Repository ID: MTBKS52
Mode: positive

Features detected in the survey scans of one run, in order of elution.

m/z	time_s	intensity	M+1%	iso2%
612.631	981	2.5e1	-	-
708.711	981	2.3e1	-	-
520.484	981	2.3e1	-	-
618.584	982	7.2e1	-	-
550.532	982	5.5e1	-	-
554.554	982	5.2e1	-	-
588.542	982	4.8e1	-	-
671.612	982	3.1e1	-	-
569.586	982	2.9e1	-	-
547.496	982	2.5e1	-	-
679.701	982	2.1e1	-	-
484.480	982	2.0e1	-	-
652.665	982	5.1e1	-	-
532.476	982	2.7e1	-	-
881.599	982	2.5e1	-	-
427.291	982	2.2e1	-	-
564.544	983	7.3e1	-	-
574.525	983	4.5e1	-	-
510.494	983	4.0e1	-	-
626.639	983	2.7e1	-	-
639.207	983	2.3e1	-	-
613.170	983	2.1e1	-	-
604.564	983	6.7e1	-	-
602.557	983	5.3e1	-	-
563.523	983	3.8e1	-	-
539.524	983	3.8e1	-	-
265.958	983	3.3e1	-	-
649.639	983	3.2e1	-	-
663.645	983	3.1e1	-	-
570.589	983	2.9e1	-	-
627.548	983	2.1e1	-	-
514.517	983	2.0e1	-	-
550.524	984	6.3e1	-	-
611.177	984	6.1e1	-	-
612.179	984	5.1e1	-	-
623.619	984	4.8e1	-	-
642.588	984	4.4e1	-	-
551.528	984	3.8e1	-	-
597.604	984	3.1e1	-	-
732.722	984	2.6e1	-	-
383.272	984	2.6e1	-	-
494.466	984	2.3e1	-	-
643.289	984	7.7e1	-	-
648.628	984	6.9e1	-	-
273.166	984	3.8e1	-	-
670.617	984	3.8e1	-	-
631.575	984	3.1e1	-	-
651.654	984	3.1e1	-	-
710.668	984	2.3e1	-	-
336.325	985	5.1e1	-	-
524.517	985	4.7e1	-	-
700.663	985	4.3e1	-	-
631.587	985	3.8e1	-	-
722.389	985	3.2e1	-	-
589.545	985	3.0e1	-	-
532.486	985	2.6e1	-	-
720.745	985	2.5e1	-	-
681.612	985	2.1e1	-	-
578.558	985	8.8e1	-	-
621.602	985	5.1e1	-	-
565.535	985	4.8e1	-	-
605.570	985	4.5e1	-	-
146.980	985	3.8e1	-	-
512.512	985	3.3e1	-	-
625.196	985	2.6e1	100	-
573.494	985	2.5e1	-	-
552.543	986	6.7e1	52	-
635.624	986	4.3e1	-	-
676.655	986	4.1e1	-	-
700.651	986	3.6e1	-	-
793.550	986	3.5e1	-	-
584.503	986	2.6e1	-	-
580.576	986	8.9e1	-	-
576.542	986	6.2e1	-	-
538.525	986	5.8e1	-	-
649.627	986	4.1e1	-	-
688.664	986	3.9e1	-	-
680.696	986	3.5e1	-	-
556.576	986	3.2e1	-	-
575.512	986	3.1e1	-	-
537.510	986	2.9e1	-	-
548.515	987	4.1e1	-	-
609.611	987	3.9e1	-	-
577.537	987	3.8e1	-	-
624.186	987	3.2e1	-	-
598.621	987	3.2e1	-	-
569.577	987	3.1e1	-	-
656.613	987	2.9e1	-	-
689.657	987	2.3e1	-	-
578.552	987	7.1e1	-	-
579.552	987	4.6e1	-	-
560.505	987	3.8e1	-	-
645.599	987	3.5e1	-	-
643.590	987	3.5e1	-	-
661.633	987	3.4e1	-	-
546.492	987	2.7e1	-	-
506.466	987	2.4e1	-	-
634.618	988	8.6e1	-	-
624.625	988	5.6e1	-	-
749.538	988	5.0e1	-	-
536.514	988	4.6e1	-	-
619.585	988	4.3e1	-	-
630.593	988	4.1e1	-	-
600.545	988	3.7e1	-	-
690.667	988	3.5e1	-	-
638.217	988	2.8e1	-	-
698.662	988	2.8e1	-	-
616.148	988	2.6e1	-	-
687.648	988	2.2e1	-	-
636.631	988	8.4e1	-	-
592.574	988	8.1e1	-	-
608.604	988	7.8e1	-	-
538.532	988	5.1e1	-	-
215.127	988	3.2e1	-	-
615.139	988	2.9e1	-	-
808.561	988	2.1e1	-	-
606.589	989	8.8e1	-	-
622.618	989	7.9e1	-	-
626.650	989	3.2e1	-	-
647.628	989	3.1e1	-	-
589.535	989	3.1e1	-	-
658.621	989	4.9e1	-	-
705.502	989	4.7e1	-	-
617.562	989	3.5e1	-	-
640.670	989	2.7e1	-	-
593.578	990	5.7e1	-	-
642.584	990	4.7e1	-	-
548.504	990	4.7e1	-	-
229.141	990	3.3e1	-	-
182.189	990	2.8e1	-	-
696.629	990	2.7e1	-	-
679.674	990	2.6e1	-	-
624.199	990	2.0e1	-	-
562.527	990	5.5e1	57	-
591.555	990	4.6e1	-	-
661.486	990	4.4e1	-	-
609.599	990	4.2e1	-	-
605.576	990	4.1e1	-	-
635.615	990	3.8e1	-	-
551.533	990	3.1e1	-	-
700.677	990	2.8e1	-	-
655.604	990	2.3e1	-	-
627.549	990	2.1e1	-	-
630.585	991	5.0e1	-	-
672.635	991	4.3e1	-	-
637.632	991	3.3e1	-	-
716.697	991	2.4e1	-	-
573.490	991	2.3e1	-	-
632.604	991	6.8e1	-	-
638.634	991	5.7e1	-	-
602.562	991	4.9e1	-	-
273.167	991	4.4e1	-	-
526.531	991	3.6e1	43	-
654.591	991	3.1e1	-	-
102.127	991	2.4e1	-	-
604.573	992	7.0e1	-	-
632.611	992	6.1e1	-	-
413.266	992	4.6e1	-	-
706.710	992	2.8e1	-	-
815.526	992	2.5e1	-	-
506.460	992	2.4e1	-	-
687.669	992	2.3e1	-	-
338.337	992	2.1e1	-	-
648.633	992	6.2e1	-	-
664.655	992	5.3e1	-	-
678.673	992	5.2e1	-	-
567.548	992	4.3e1	-	-
508.485	992	2.7e1	-	-
523.498	992	2.2e1	-	-
587.519	992	2.2e1	-	-
582.592	993	6.6e1	-	-
660.635	993	6.5e1	-	-
666.673	993	4.5e1	-	-
574.533	993	4.1e1	-	-
614.555	993	3.4e1	-	-
689.664	993	2.9e1	-	-
612.643	993	2.1e1	-	-
578.559	993	7.9e1	54	-
603.557	993	4.6e1	-	-
441.305	993	4.6e1	-	-
510.496	993	3.7e1	-	-
600.548	993	3.3e1	-	-
625.642	993	3.1e1	-	-
509.475	993	2.0e1	-	-
770.716	993	2.0e1	-	-
610.612	994	5.5e1	-	-
690.680	994	4.5e1	-	-
688.648	994	4.5e1	-	-
686.648	994	3.8e1	-	-
665.673	994	2.5e1	-	-
607.583	995	5.3e1	-	-
430.910	995	2.1e1	-	-
648.640	995	6.8e1	-	-
642.591	995	3.2e1	-	-
643.586	995	3.1e1	-	-
541.548	995	2.3e1	-	-
650.637	996	6.6e1	-	-
668.599	996	3.3e1	-	-
182.192	996	2.3e1	-	-
636.637	996	6.3e1	48	-
